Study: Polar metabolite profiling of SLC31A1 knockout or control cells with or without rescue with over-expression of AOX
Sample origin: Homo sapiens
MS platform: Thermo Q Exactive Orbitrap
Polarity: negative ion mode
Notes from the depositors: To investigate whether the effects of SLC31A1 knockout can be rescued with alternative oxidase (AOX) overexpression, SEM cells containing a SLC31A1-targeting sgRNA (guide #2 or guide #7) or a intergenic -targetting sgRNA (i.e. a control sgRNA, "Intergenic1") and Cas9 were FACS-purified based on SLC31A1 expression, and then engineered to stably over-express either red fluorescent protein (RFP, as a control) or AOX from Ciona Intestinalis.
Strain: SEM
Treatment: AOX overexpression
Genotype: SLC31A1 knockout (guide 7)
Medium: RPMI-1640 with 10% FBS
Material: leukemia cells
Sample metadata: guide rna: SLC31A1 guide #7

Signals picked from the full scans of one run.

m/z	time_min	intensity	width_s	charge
226.182	1.99	8.6e4	28	-
173.009	1.99	8.2e4	16	-
198.955	1.99	7.9e4	19	-
426.993	2.01	1.7e5	31	-
226.009	2.01	8.3e4	7	-
284.050	2.01	8.0e4	12	-
279.045	2.02	2.8e5	36	-
423.021	2.02	1.9e5	15	-
350.985	2.02	1.5e5	34	-
323.035	2.02	1.4e5	20	-
154.996	2.02	1.1e5	9	-
334.002	2.02	8.6e4	7	-
379.203	2.02	8.6e4	3	-
423.228	2.02	8.4e4	3	-
383.008	2.02	8.2e4	12	-
456.971	2.04	2.4e5	35	1
378.968	2.04	2.0e5	9	-
350.015	2.04	1.5e5	10	-
744.559	2.04	3.0e5	51	-
806.597	2.04	1.1e5	46	-
96.009	2.04	7.8e4	34	-
242.177	2.07	8.5e5	27	1
393.982	2.07	1.2e5	24	-
151.010	2.07	1.1e5	39	-
448.308	2.07	1.1e5	16	-
144.111	2.07	9.9e4	22	-
251.483	2.07	9.4e4	12	-
185.119	2.07	8.9e4	33	-
457.054	2.09	3.0e5	12	-
347.055	2.09	6.0e5	42	-
268.073	2.09	2.1e5	19	-
272.063	2.09	2.1e5	27	-
378.024	2.09	1.7e5	24	-
197.997	2.09	1.1e5	28	-
295.898	2.09	1.1e5	20	-
850.616	2.09	9.1e4	33	-
129.092	2.12	8.0e5	36	-
135.030	2.12	5.9e5	15	-
171.139	2.12	5.3e5	49	-
185.987	2.12	1.1e5	21	-
171.067	2.12	9.6e4	39	-
123.015	2.14	2.0e5	40	-
745.562	2.14	1.5e5	43	-
185.155	2.14	1.3e5	48	-
193.052	2.14	9.3e4	33	-
354.963	2.14	8.4e4	24	-
173.009	2.14	8.3e4	10	-
145.051	2.14	8.1e4	7	-
482.255	2.16	1.1e5	34	-
143.108	2.17	9.1e5	43	-
648.986	2.17	5.9e5	15	1
849.614	2.17	3.6e5	51	-
178.983	2.17	2.5e5	9	-
179.000	2.17	2.4e5	7	-
140.018	2.17	1.4e5	33	-
163.077	2.17	1.1e5	31	-
570.042	2.19	3.8e5	22	1
158.127	2.19	1.7e5	42	-
178.927	2.19	1.4e5	12	-
228.161	2.19	1.1e5	21	-
255.060	2.19	8.8e4	7	-
874.623	2.19	8.3e4	40	-
236.003	2.21	2.7e5	9	-
277.029	2.22	2.3e5	8	-
71.890	2.22	1.4e5	9	-
148.944	2.22	1.0e5	12	-
527.034	2.22	9.2e4	9	-
320.089	2.24	2.2e5	27	1
161.036	2.24	1.4e6	28	-
125.988	2.24	8.9e5	22	-
199.976	2.24	7.8e5	22	1
126.996	2.24	5.8e5	28	-
182.046	2.24	3.2e5	37	-
149.000	2.24	3.1e5	18	-
127.985	2.24	3.0e5	12	-
128.993	2.24	2.5e5	21	-
197.013	2.24	2.1e5	10	-
254.052	2.26	1.0e5	9	-
129.056	2.27	1.4e6	34	-
115.076	2.27	1.1e6	34	-
178.984	2.27	3.5e5	12	-
141.983	2.27	3.2e5	7	-
121.998	2.27	1.1e5	7	-
279.992	2.27	9.8e4	7	-
116.035	2.27	8.1e4	45	-
163.985	2.27	7.8e4	7	-
312.997	2.29	9.9e4	12	-
661.058	2.29	6.4e5	7	1
166.071	2.29	5.5e5	31	-
107.062	2.29	4.5e5	28	-
259.034	2.29	2.2e5	4	-
497.093	2.29	1.6e5	6	-
584.111	2.29	1.2e5	12	1
95.025	2.29	1.1e5	6	-
173.018	2.29	1.1e5	52	-
130.017	2.29	1.1e5	16	-
112.040	2.29	8.7e4	7	-
475.111	2.31	5.5e5	6	1
385.035	2.31	1.5e5	5	1
136.054	2.32	5.4e5	21	-
137.025	2.32	2.0e5	22	-
137.063	2.32	1.8e5	7	-
167.046	2.32	1.5e5	39	-
150.039	2.32	1.4e5	18	-
382.984	2.32	1.3e5	15	-
117.046	2.32	1.1e5	25	-
396.034	2.32	1.0e5	30	-
183.103	2.32	9.8e4	7	-
131.035	2.32	9.4e4	28	-
94.030	2.32	8.7e4	16	-
850.616	2.32	8.0e4	12	-
179.000	2.34	3.7e5	13	-
182.987	2.34	2.7e5	19	-
148.946	2.34	1.7e5	18	-
179.004	2.34	1.5e5	9	-
202.109	2.34	1.3e5	11	-
182.038	2.34	1.0e5	21	-
130.931	2.34	9.5e4	24	-
96.009	2.34	9.1e4	11	-
381.982	2.37	6.9e5	20	-
196.007	2.37	1.0e5	21	-
121.004	2.37	9.9e4	12	-
789.554	2.37	9.3e4	14	-
147.987	2.37	8.7e4	12	-
153.023	2.37	7.9e4	18	-
129.031	2.39	1.2e5	54	-
380.056	2.42	3.7e5	30	1
503.982	2.42	2.0e5	20	-
151.001	2.42	1.5e5	20	-
210.023	2.42	1.2e5	11	-
144.111	2.42	8.2e4	8	-
177.031	2.44	1.7e6	34	-
122.003	2.44	7.5e5	24	-
179.001	2.44	4.3e5	15	-
179.989	2.44	3.3e5	64	-
112.988	2.44	2.0e5	25	-
150.044	2.44	2.0e5	40	-
119.025	2.44	1.1e5	15	-
163.985	2.44	1.1e5	25	-
194.006	2.44	1.0e5	9	-
279.992	2.44	1.0e5	16	-
173.119	2.44	1.0e5	42	-
153.031	2.44	9.4e4	21	-
131.071	2.44	8.8e4	11	-
362.046	2.44	8.5e4	34	-
149.994	2.47	4.2e5	65	-
149.000	2.47	3.8e5	36	-
148.987	2.47	3.1e5	6	-
93.035	2.47	2.1e5	45	-
178.034	2.47	1.5e5	33	-
158.986	2.47	1.0e5	9	-
91.022	2.49	6.4e5	145	-
135.030	2.49	5.6e5	34	-
179.000	2.49	4.2e5	6	-
178.984	2.49	3.9e5	12	-
137.036	2.49	3.8e5	61	-
152.055	2.49	2.4e5	20	-
128.009	2.49	2.4e5	14	-
209.009	2.49	2.1e5	37	-
149.072	2.49	2.0e5	39	-
178.928	2.49	1.9e5	22	-
229.024	2.49	1.1e5	30	-
168.013	2.49	9.8e4	18	-
183.103	2.49	9.2e4	19	-
135.046	2.49	8.3e4	6	-
413.943	2.51	1.4e5	18	-
171.999	2.52	1.5e6	14	-
126.012	2.52	6.4e5	12	-
261.937	2.52	6.3e5	15	-
133.041	2.52	4.0e5	33	-
135.051	2.52	4.0e5	12	-
192.067	2.52	2.4e5	25	-
140.035	2.52	1.2e5	33	-
171.067	2.52	1.1e5	20	-
347.018	2.52	1.0e5	14	-
267.099	2.52	1.0e5	19	-
147.067	2.52	9.6e4	12	-
222.015	2.52	9.0e4	10	-
185.082	2.52	8.5e4	48	-
320.072	2.52	8.4e4	11	-
260.050	2.52	8.2e4	15	-
148.060	2.52	7.8e4	11	-
310.003	2.54	2.1e5	19	-
163.052	2.54	7.7e5	39	1
483.024	2.54	2.4e5	30	-
219.078	2.54	1.5e5	27	-
477.037	2.54	1.4e5	40	-
442.933	2.54	1.1e5	24	-
112.040	2.54	9.6e4	22	-
419.004	2.54	9.3e4	30	1
348.979	2.54	8.9e4	10	-
408.005	2.54	8.5e4	16	-
153.023	2.54	8.4e4	8	-
226.036	2.54	8.4e4	20	-
132.987	2.54	8.0e4	11	-
137.998	2.54	7.9e4	12	-
345.067	2.54	7.8e4	12	-
193.062	2.57	7.2e5	19	-
588.052	2.57	1.3e5	19	1
114.020	2.57	8.3e4	15	-
449.971	2.59	1.8e5	44	-
407.002	2.59	2.7e5	19	-
247.073	2.59	2.1e5	12	-
192.013	2.59	2.0e5	27	-
115.040	2.59	2.0e5	40	-
149.042	2.59	1.7e5	25	-
522.083	2.59	1.3e5	28	-
547.078	2.59	1.3e5	18	-
120.995	2.59	1.2e5	21	-
191.047	2.59	1.2e5	22	-
165.031	2.59	1.0e5	22	-
290.061	2.59	9.9e4	21	1
96.009	2.59	9.4e4	6	-
121.998	2.59	9.4e4	9	-
86.025	2.59	8.0e4	6	-
468.954	2.61	2.7e5	30	-
147.057	2.62	7.3e5	36	-
178.984	2.62	4.1e5	13	-
339.084	2.62	9.0e4	37	-
448.966	2.64	1.0e6	54	-
180.996	2.64	2.3e5	60	-
123.010	2.64	1.7e5	9	-
137.061	2.64	1.4e5	33	-
135.014	2.64	1.3e5	15	-
366.058	2.64	1.2e5	19	1
150.039	2.64	1.0e5	15	-
119.025	2.64	9.8e4	9	-
277.083	2.64	8.4e4	45	-
127.077	2.64	7.9e4	9	-
149.000	2.67	3.5e5	13	-
179.056	2.67	2.7e5	36	-
146.025	2.67	1.3e5	37	-
209.003	2.67	9.8e4	8	-
167.083	2.67	9.3e4	7	-
101.061	2.69	5.0e5	28	-
113.024	2.69	4.8e5	52	-
144.030	2.69	2.8e5	36	-
224.987	2.69	1.4e5	26	-
102.002	2.69	1.2e5	12	-
112.987	2.69	9.7e4	6	-
225.041	2.69	8.3e4	4	-
244.985	2.69	8.0e4	4	-
122.995	2.72	6.3e5	54	-
190.055	2.72	3.3e5	19	-
223.980	2.72	1.2e5	25	-
240.052	2.72	1.1e5	9	-
106.996	2.72	1.0e5	12	-
210.023	2.72	1.0e5	10	-
340.033	2.72	9.7e4	13	-
399.058	2.74	8.7e4	18	-
415.008	2.74	7.9e4	21	-
577.090	2.74	7.9e4	18	-
548.061	2.74	7.9e4	12	1
121.030	2.74	1.2e6	28	1
339.030	2.74	7.8e5	11	-
87.009	2.74	7.4e5	41	-
366.971	2.74	6.0e5	24	-
490.882	2.74	5.5e5	29	1
253.047	2.74	4.4e5	19	-
397.948	2.74	4.3e5	20	-
533.992	2.74	3.6e5	11	1
181.062	2.74	3.1e5	37	-
353.050	2.74	2.5e5	13	-
563.021	2.74	2.4e5	15	-
123.010	2.74	1.8e5	9	-
287.998	2.74	1.3e5	19	-
89.027	2.74	1.1e5	19	-
137.072	2.74	1.1e5	15	-
72.009	2.74	1.0e5	7	-
392.056	2.74	1.0e5	39	-
552.093	2.74	1.0e5	28	-
199.991	2.74	9.1e4	6	-
449.012	2.74	8.9e4	19	1
178.985	2.77	4.3e5	21	-
179.046	2.77	4.0e5	34	-
130.931	2.77	1.6e5	22	-
185.112	2.77	1.2e5	25	-
116.014	2.77	1.0e5	19	-
196.026	2.77	7.9e4	10	-
290.979	2.79	4.8e5	27	-
96.978	2.79	1.5e5	22	-
135.052	2.79	1.5e5	12	-
130.017	2.79	1.2e5	15	-
219.041	2.79	1.2e5	15	-
95.025	2.79	1.1e5	25	-
111.020	2.79	1.1e5	13	-
297.153	2.79	1.0e5	18	-
383.966	2.82	2.0e5	22	-
142.999	2.82	9.7e4	15	-
131.035	2.84	1.2e5	10	-
424.992	2.87	1.0e6	25	-
209.057	2.87	9.4e5	30	-
378.988	2.87	4.1e5	24	-
148.988	2.87	3.1e5	9	-
320.973	2.87	2.8e5	17	-
454.969	2.87	2.6e5	22	-
332.006	2.87	2.6e5	22	-
265.029	2.87	2.1e5	24	-
198.041	2.87	1.5e5	16	-
153.992	2.87	1.4e5	6	-
847.008	2.87	1.3e5	7	-
847.597	2.87	1.2e5	10	-
154.967	2.87	1.1e5	6	-
649.989	2.87	1.1e5	19	1
186.114	2.87	9.9e4	6	-
224.003	2.87	9.8e4	6	-
722.517	2.87	9.0e4	6	-
179.007	2.87	9.0e4	9	-
792.546	2.87	8.4e4	10	-
108.004	2.87	7.8e4	12	-
257.031	2.88	4.3e5	15	1
274.057	2.88	1.9e5	28	-
242.013	2.89	6.1e5	25	1
412.956	2.89	5.8e5	12	-
123.999	2.89	4.8e5	27	-
334.018	2.89	2.5e5	21	-
349.010	2.89	2.4e5	18	-
347.035	2.89	2.1e5	19	-
321.966	2.89	2.0e5	15	-
204.981	2.89	1.6e5	12	-
213.982	2.89	1.2e5	10	-
191.020	2.89	1.2e5	9	-
492.878	2.89	1.1e5	29	-
272.050	2.89	1.1e5	10	-
171.067	2.89	1.0e5	12	-
287.041	2.89	1.0e5	14	-
293.078	2.89	1.0e5	17	-
153.031	2.89	9.7e4	25	-
196.007	2.89	9.1e4	10	-
73.030	2.89	9.1e4	9	-
374.246	2.89	8.9e4	24	-
648.987	2.91	3.7e5	22	-
364.989	2.91	2.6e5	26	-
425.996	2.91	2.0e5	23	-
333.014	2.91	1.4e6	27	-
128.035	2.91	8.0e5	47	-
178.986	2.91	3.5e5	6	-
98.025	2.91	2.7e5	31	-
335.017	2.91	2.3e5	27	-
84.009	2.91	2.0e5	34	-
443.095	2.91	1.0e5	15	-
194.007	2.91	9.8e4	24	-
209.003	2.91	7.8e4	7	-
167.994	2.94	1.0e6	19	-
171.013	2.94	2.4e5	16	-
186.005	2.94	2.0e5	16	-
885.556	2.94	1.9e5	24	-
178.928	2.94	1.8e5	27	-
139.052	2.94	1.4e5	15	-
276.981	2.94	1.4e5	7	-
117.056	2.94	1.2e5	16	-
201.982	2.94	1.1e5	10	-
480.892	2.94	9.7e4	10	-
236.068	2.94	9.3e4	4	-
142.051	2.94	8.9e4	12	-
413.962	2.94	8.6e4	13	-
323.089	2.94	7.9e4	6	-
166.999	2.96	5.0e5	19	-
116.035	2.96	3.7e5	30	-
182.046	2.96	1.0e5	6	-
128.009	2.96	9.3e4	7	-
454.057	2.96	8.3e4	7	-
124.992	2.99	1.6e6	10	-
135.002	2.99	2.6e5	60	-
178.981	2.99	1.7e5	9	-
174.997	2.99	1.5e5	46	-
597.014	2.99	1.1e5	15	-
238.072	2.99	1.1e5	12	-
391.025	2.99	8.8e4	4	-
420.034	2.99	7.8e4	4	-
392.987	3.01	3.1e5	25	-
462.902	3.01	2.0e5	26	-
171.030	3.01	2.0e5	13	-
153.987	3.01	2.0e5	12	-
408.981	3.01	1.6e5	25	-
309.171	3.01	1.2e5	13	-
789.554	3.01	1.1e5	12	-
180.013	3.01	1.0e5	13	-
413.030	3.01	8.2e4	7	-
136.994	3.04	1.1e6	61	-
396.999	3.04	8.9e5	25	-
151.964	3.04	7.6e5	37	-
80.965	3.04	7.3e5	130	-
169.015	3.04	5.5e5	10	-
179.992	3.04	4.4e5	70	-
94.996	3.04	3.5e5	9	-
547.963	3.04	3.2e5	22	-
382.006	3.04	2.9e5	10	-
269.031	3.04	2.1e5	16	-
106.996	3.04	2.0e5	12	-
176.029	3.04	1.7e5	13	-
404.931	3.04	1.1e5	10	-
436.047	3.04	9.6e4	22	-
152.972	3.06	1.3e6	38	-
117.019	3.06	9.4e5	21	-
302.061	3.06	6.4e5	25	1
161.009	3.06	6.2e5	16	-
150.986	3.06	5.6e5	24	-
168.966	3.06	4.4e5	22	-
876.870	3.06	4.4e5	12	-
